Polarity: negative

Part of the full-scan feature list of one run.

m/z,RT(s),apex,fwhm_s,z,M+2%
103.926,718,9.0e0,6,-,-
117.931,719,4.4e1,31,-,-
145.932,720,2.0e1,6,-,-
101.936,720,1.9e1,5,-,-
189.860,721,9.1e0,6,-,-
540.331,721,8.1e0,7,-,-
162.985,721,9.2e0,4,-,-
147.894,721,6.4e0,4,-,-
820.459,722,1.0e1,5,-,-
476.212,723,7.1e0,7,-,-
184.869,723,6.1e0,5,-,-
173.875,723,1.8e1,4,-,-
135.905,723,6.4e0,4,-,-
262.874,723,6.1e0,3,-,-
175.872,723,5.1e0,4,-,-
187.984,724,8.5e0,6,-,-
144.928,725,3.7e1,6,-,-
174.873,725,1.7e1,6,-,-
134.992,725,8.1e0,4,-,-
819.459,725,2.2e1,6,-,-
172.865,725,1.8e1,6,-,-
171.876,726,7.1e0,3,-,-
112.986,727,1.1e1,7,-,-
123.908,727,6.1e0,8,-,-
173.931,727,5.7e0,4,-,-
272.798,728,1.3e1,9,-,-
197.867,728,7.1e0,3,-,-
134.899,728,2.4e1,12,-,-
820.440,728,1.1e1,5,-,-
136.907,728,8.1e0,4,-,-
109.948,728,7.1e0,5,-,-
486.305,728,5.1e0,6,-,-
183.856,728,5.1e0,6,-,-
174.880,729,1.6e1,5,-,-
188.867,729,4.1e0,5,-,-
114.937,729,2.5e1,8,-,-
126.934,729,1.2e1,6,-,-
134.994,729,7.6e0,4,-,-
206.979,730,1.6e1,4,-,-
485.286,730,2.1e1,16,-,-
101.938,731,1.9e1,3,-,-
187.859,731,1.2e1,3,-,-
169.881,731,5.1e0,5,-,-
183.856,731,5.1e0,6,-,-
127.873,731,4.1e0,5,-,-
117.933,731,4.4e1,11,-,-
173.875,731,1.8e1,4,-,-
118.998,731,9.0e0,6,-,-
190.930,731,8.1e0,9,-,-
192.937,731,5.1e0,4,-,-
820.462,732,1.3e1,6,-,-
175.875,733,8.0e0,6,-,-
158.944,733,5.1e0,5,-,-
172.871,734,1.7e1,6,-,-
183.015,734,9.1e0,3,-,-
446.230,735,1.2e1,5,-,-
176.862,735,1.0e1,3,-,-
144.926,735,4.3e1,13,-,-
200.857,735,1.4e1,4,-,-
103.923,735,9.1e0,5,-,-
476.204,735,6.0e0,5,-,-
145.934,736,2.0e1,5,-,-
114.940,736,2.3e1,5,-,-
173.873,736,1.7e1,4,-,-
101.934,736,1.5e1,5,-,-
199.855,737,2.5e1,7,-,-
118.994,737,6.9e0,11,-,-
277.215,738,7.6e0,4,-,-
112.986,738,1.4e1,5,-,-
188.851,738,7.1e0,3,-,-
169.881,738,6.1e0,4,-,-
713.173,738,5.1e0,3,-,-
172.875,739,1.3e1,4,-,-
136.896,739,1.1e1,9,-,-
192.934,739,7.9e0,4,-,-
820.471,739,2.2e1,4,-,-
174.870,739,2.1e1,6,-,-
178.976,739,1.0e1,4,-,-
187.859,739,9.1e0,5,-,-
127.937,739,7.5e0,4,-,-
101.938,740,2.4e1,5,-,-
819.471,741,2.5e1,6,-,-
486.280,741,1.1e1,9,-,-
113.931,742,1.0e1,5,-,-
146.939,742,1.1e1,3,-,-
114.940,743,3.2e1,7,-,-
290.797,743,5.1e0,5,-,-
445.245,743,3.0e1,7,-,-
401.814,743,5.1e0,5,-,-
685.476,744,1.3e1,5,-,-
117.931,744,3.7e1,6,-,-
200.862,745,1.9e1,16,-,-
112.985,745,1.0e1,5,-,-
136.895,745,1.2e1,4,-,-
187.853,745,9.9e0,5,-,-
101.933,746,1.8e1,7,-,-
103.925,746,9.4e0,3,-,-
188.861,746,8.1e0,4,-,-
288.800,746,7.1e0,3,-,-
555.668,746,6.1e0,4,-,-
141.933,746,6.1e0,5,-,-
197.859,746,8.6e0,6,-,-
125.932,747,4.2e1,38,-,-
190.870,747,9.1e0,4,-,-
486.298,747,1.3e1,12,-,-
287.784,747,7.1e0,2,-,-
169.874,748,6.1e0,4,-,-
175.874,748,6.1e0,5,-,-
102.950,748,3.4e1,11,-,-
110.949,749,7.9e0,3,-,-
232.809,749,7.7e0,5,-,-
118.995,749,8.7e0,4,-,-
713.227,749,7.1e0,3,-,-
637.158,749,6.1e0,5,-,-
173.937,750,1.0e1,3,-,-
183.018,750,1.6e1,9,-,-
136.899,751,1.3e1,11,-,-
300.884,752,8.1e0,5,-,-
719.569,752,7.1e0,6,-,-
265.148,752,6.4e0,6,-,-
118.932,753,1.6e1,11,-,-
197.864,753,1.1e1,10,-,-
123.907,753,5.1e0,5,-,-
146.938,754,1.6e1,4,-,-
126.935,754,9.8e0,5,-,-
311.178,754,4.3e1,3,-,-
485.281,754,2.5e1,2,-,-
445.243,755,4.3e1,5,1,-
144.928,755,3.5e1,13,-,-
682.666,755,4.1e0,5,-,-
174.867,756,2.1e1,4,-,-
216.862,756,2.0e1,5,-,-
103.926,756,1.5e1,5,-,-
162.984,756,1.2e1,2,-,-
136.895,756,9.1e0,7,-,-
143.990,756,5.1e0,5,-,-
311.172,757,3.2e1,6,-,-
767.576,757,4.1e0,5,-,-
206.974,758,1.7e1,14,-,-
766.501,758,5.1e0,2,-,-
272.795,760,1.9e1,4,-,-
172.878,760,1.9e1,4,-,-
176.860,761,8.1e0,4,-,-
134.990,761,9.0e0,6,-,-
145.933,762,1.4e1,5,-,-
129.938,762,6.1e0,7,-,-
317.790,762,5.1e0,5,-,-
104.927,762,4.1e0,6,-,-
262.860,763,6.1e0,5,-,-
150.919,763,4.6e0,5,-,-
144.926,764,4.5e1,17,-,-
118.931,764,1.3e1,4,-,-
114.939,764,2.6e1,9,-,-
118.936,764,1.6e1,9,-,-
127.932,765,7.0e0,5,-,-
216.859,765,1.7e1,7,-,-
206.979,765,1.6e1,4,-,-
272.791,765,1.6e1,6,-,-
171.876,765,7.1e0,4,-,-
839.533,766,6.1e0,4,-,-
713.213,766,8.1e0,5,-,-
171.936,766,6.1e0,7,-,-
125.932,767,3.6e1,22,-,-
697.516,767,1.0e1,4,-,-
311.175,767,4.2e1,7,-,-
135.899,767,6.5e0,4,-,-
102.952,768,3.1e1,17,-,-
144.928,769,3.7e1,4,-,-
199.861,769,2.4e1,9,-,-
199.856,769,3.0e1,17,-,-
300.891,769,7.1e0,4,-,-
507.275,769,6.0e0,4,-,-
299.260,770,1.9e1,7,-,-
136.896,770,1.7e1,4,-,-
173.871,770,1.6e1,5,-,-
178.981,770,1.1e1,4,-,-
279.173,770,8.1e0,3,-,-
833.502,770,6.7e0,3,-,-
103.923,770,1.0e1,5,-,-
172.873,772,1.8e1,7,-,-
162.984,772,1.4e1,5,-,-
685.459,772,1.1e1,4,-,-
683.494,772,1.2e1,5,-,-
710.499,772,1.1e1,5,-,-
128.935,773,7.1e0,5,-,-
637.150,773,6.1e0,4,-,-
518.969,773,1.1e1,5,-,-
114.937,774,2.4e1,8,-,-
481.261,774,1.5e1,5,-,-
685.499,774,1.1e1,6,-,-
686.478,774,9.1e0,3,-,-
401.816,774,7.1e0,5,-,-
126.935,774,7.1e0,10,-,-
272.792,775,1.5e1,3,-,-
118.995,775,9.1e0,3,-,-
127.933,775,7.1e0,5,-,-
141.932,776,9.1e0,3,-,-
136.903,777,9.9e0,4,-,-
173.873,778,8.9e0,8,-,-
197.865,779,1.0e1,8,-,-
128.934,779,8.1e0,3,-,-
144.927,779,3.6e1,17,-,-
309.176,779,1.0e1,4,-,-
174.868,780,2.4e1,10,-,-
216.860,780,1.9e1,6,-,-
709.479,781,2.0e1,5,-,-
176.867,781,9.1e0,5,-,-
273.797,781,8.8e0,3,-,-
125.933,782,3.2e1,10,-,-
114.937,782,2.7e1,13,-,-
753.405,782,1.2e1,4,-,-
272.786,782,1.3e1,3,-,-
445.248,783,2.3e1,4,-,-
710.492,783,1.1e1,3,-,-
190.933,783,7.1e0,6,-,-
101.935,784,1.5e1,6,-,-
200.859,784,1.7e1,4,-,-
311.173,785,2.5e1,3,-,-
805.511,785,1.4e1,3,-,-
465.339,785,7.6e0,4,-,-
299.265,785,2.6e1,11,-,-
126.934,785,9.1e0,6,-,-
183.020,786,1.5e1,4,-,-
113.929,786,1.1e1,7,-,-
217.869,786,8.7e0,6,-,-
481.257,786,8.1e0,4,-,-
134.991,786,8.1e0,10,-,-
686.509,786,6.1e0,3,-,-
172.867,787,1.4e1,4,-,-
114.942,787,2.3e1,6,-,-
118.927,787,1.5e1,7,-,-
325.182,787,7.1e0,3,-,-
101.930,788,1.1e1,6,-,-
134.899,788,2.7e1,17,-,-
146.929,788,1.4e1,4,-,-
123.905,789,7.1e0,4,-,-
713.163,789,7.1e0,5,-,-
129.933,789,6.1e0,4,-,-
486.289,789,3.2e1,7,-,-
272.795,789,2.6e1,4,-,-
476.199,790,1.3e1,3,-,-
103.924,790,8.7e0,8,-,-
206.979,792,1.3e1,4,-,-
197.863,793,8.1e0,5,-,-
102.951,793,1.8e1,8,-,-
178.977,793,7.1e0,5,-,-
183.867,793,7.1e0,6,-,-
114.937,794,2.7e1,12,-,-
263.171,794,2.5e1,4,-,-
216.855,794,2.2e1,9,-,-
518.969,794,1.4e1,4,-,-
136.892,794,1.2e1,8,-,-
199.857,795,3.5e1,27,-,-
137.011,795,3.0e1,9,-,-
173.881,795,1.2e1,4,-,-
476.195,795,6.1e0,5,-,-
311.172,795,2.7e1,6,-,-
309.180,795,1.1e1,3,-,-
637.155,795,9.1e0,7,-,-
146.943,796,1.2e1,3,-,-
200.860,796,2.0e1,9,-,-
325.192,796,1.3e1,5,-,-
114.943,797,2.0e1,5,-,-
685.488,798,1.8e1,7,-,-
113.931,798,1.5e1,3,-,-
127.931,798,7.1e0,6,-,-
176.868,798,1.0e1,4,-,-
551.409,798,5.1e0,3,-,-
101.933,799,2.0e1,9,-,-
169.881,799,6.1e0,4,-,-
263.175,799,9.1e0,7,-,-
311.178,800,2.0e1,5,-,-
686.488,800,1.6e1,3,-,-
206.975,800,1.3e1,4,-,-
925.251,801,4.8e0,4,-,-
118.930,801,1.9e1,10,-,-
216.857,801,1.7e1,3,-,-
684.507,801,1.1e1,5,-,-
112.990,802,1.2e1,11,-,-
123.906,802,7.1e0,6,-,-
189.862,803,1.7e1,6,-,-
200.867,804,1.7e1,4,-,-
145.929,804,1.3e1,6,-,-
146.934,804,1.5e1,5,-,-
192.939,804,5.1e0,4,-,-
183.019,804,5.1e0,4,-,-
174.869,805,2.5e1,16,-,-
137.012,806,2.7e1,8,-,-
102.954,806,1.8e1,2,-,-
200.861,806,2.7e1,6,-,-
683.474,806,2.1e1,3,-,-
101.937,806,1.5e1,4,-,-
136.897,806,1.0e1,10,-,-
134.895,807,2.2e1,9,-,-
113.929,807,1.3e1,11,-,-
178.987,807,4.1e0,4,-,-
173.871,808,1.0e1,5,-,-
276.800,808,6.1e0,5,-,-
144.928,808,3.3e1,4,-,-
272.797,808,1.9e1,5,-,-
127.933,809,9.5e0,10,-,-
206.982,809,8.1e0,3,-,-
486.290,809,3.2e1,9,-,-
102.948,809,2.7e1,3,-,-
311.176,809,1.7e1,5,-,-
172.869,809,1.6e1,4,-,-
197.858,809,1.0e1,5,-,-
162.982,810,1.4e1,3,-,-
683.481,811,1.8e1,5,-,-
273.789,812,8.1e0,3,-,-
126.937,812,7.2e0,4,-,-
137.011,813,2.5e1,6,-,-
183.021,813,8.1e0,4,-,-
144.929,814,4.0e1,5,-,-
114.939,814,2.5e1,18,-,-
103.922,814,6.1e0,4,-,-
102.950,814,3.2e1,9,-,-
199.855,815,3.3e1,10,-,-
134.899,815,2.5e1,8,-,-
311.166,815,1.4e1,4,-,-
709.480,816,2.4e1,4,1,-
145.932,816,1.2e1,4,-,-
206.980,816,1.0e1,3,-,-
272.796,816,1.8e1,5,-,-
685.486,817,2.3e1,4,-,-
136.898,817,1.6e1,7,-,-
187.856,817,1.1e1,5,-,-
486.284,818,3.6e1,6,-,-
137.012,818,2.6e1,14,-,-
637.137,818,9.1e0,3,-,-
200.864,819,3.0e1,4,-,-
683.488,819,2.2e1,5,-,-
201.864,819,1.2e1,5,-,-
270.868,819,1.0e1,4,-,-
142.948,819,9.1e0,4,-,-
276.788,819,6.1e0,5,-,-
837.489,820,3.3e1,15,-,-
134.896,820,1.9e1,4,-,-
637.157,820,8.1e0,3,-,-
101.936,820,2.0e1,9,-,-
686.492,820,1.6e1,5,-,-
272.791,820,1.5e1,5,-,-
325.185,820,1.4e1,4,-,-
846.511,821,4.1e0,3,-,-
709.471,822,2.1e1,4,-,-
112.990,822,1.6e1,14,-,-
146.937,822,1.5e1,6,-,-
199.858,823,3.6e1,24,-,-
691.416,823,8.1e0,7,-,-
325.195,824,1.4e1,4,-,-
118.930,824,1.9e1,8,-,-
927.508,824,7.1e0,4,-,-
200.862,825,2.4e1,8,-,-
465.343,825,1.6e1,3,-,-
176.864,825,1.5e1,9,-,-
200.857,826,2.4e1,8,-,-
395.255,826,1.0e1,7,-,-
183.017,826,9.2e0,2,-,-
476.189,826,4.6e0,3,-,-
485.291,827,6.3e1,26,-,-
837.493,827,2.9e1,4,-,-
102.937,827,1.5e1,4,-,-
683.470,828,2.1e1,6,-,-
206.970,828,8.3e0,3,-,-
476.181,828,6.9e0,4,-,-
123.903,828,1.0e1,4,-,-
117.931,829,4.9e1,105,-,-
216.858,829,2.0e1,11,-,-
102.954,829,1.2e1,2,-,-
101.937,830,2.1e1,7,-,-
738.424,830,1.6e1,2,-,-
174.870,830,2.4e1,3,-,-
198.868,830,9.1e0,8,-,-
112.986,831,1.7e1,11,-,-
184.868,831,1.1e1,3,-,-
321.230,831,9.1e0,3,-,-
118.933,831,2.0e1,10,-,-
833.488,832,8.9e0,4,-,-
401.817,832,8.1e0,4,-,-
684.509,832,1.4e1,3,-,-
274.796,832,1.3e1,5,-,-
136.892,833,1.2e1,8,-,-
142.944,833,9.1e0,4,-,-
118.904,833,7.8e0,5,-,-
697.498,834,1.2e1,7,-,-
189.851,834,9.8e0,6,-,-
114.939,835,2.4e1,12,-,-
183.021,835,1.0e1,8,-,-
686.498,835,1.1e1,3,-,-
187.864,835,6.8e0,5,-,-
174.868,836,2.4e1,7,-,-
465.341,836,1.7e1,5,-,-
272.795,836,1.7e1,6,-,-
467.294,836,7.1e0,4,-,-
290.790,836,7.1e0,5,-,-
137.014,837,1.9e1,3,-,-
113.930,837,1.7e1,8,-,-
172.868,837,1.3e1,5,-,-
200.861,837,2.8e1,5,-,-
837.486,838,4.4e1,9,-,-
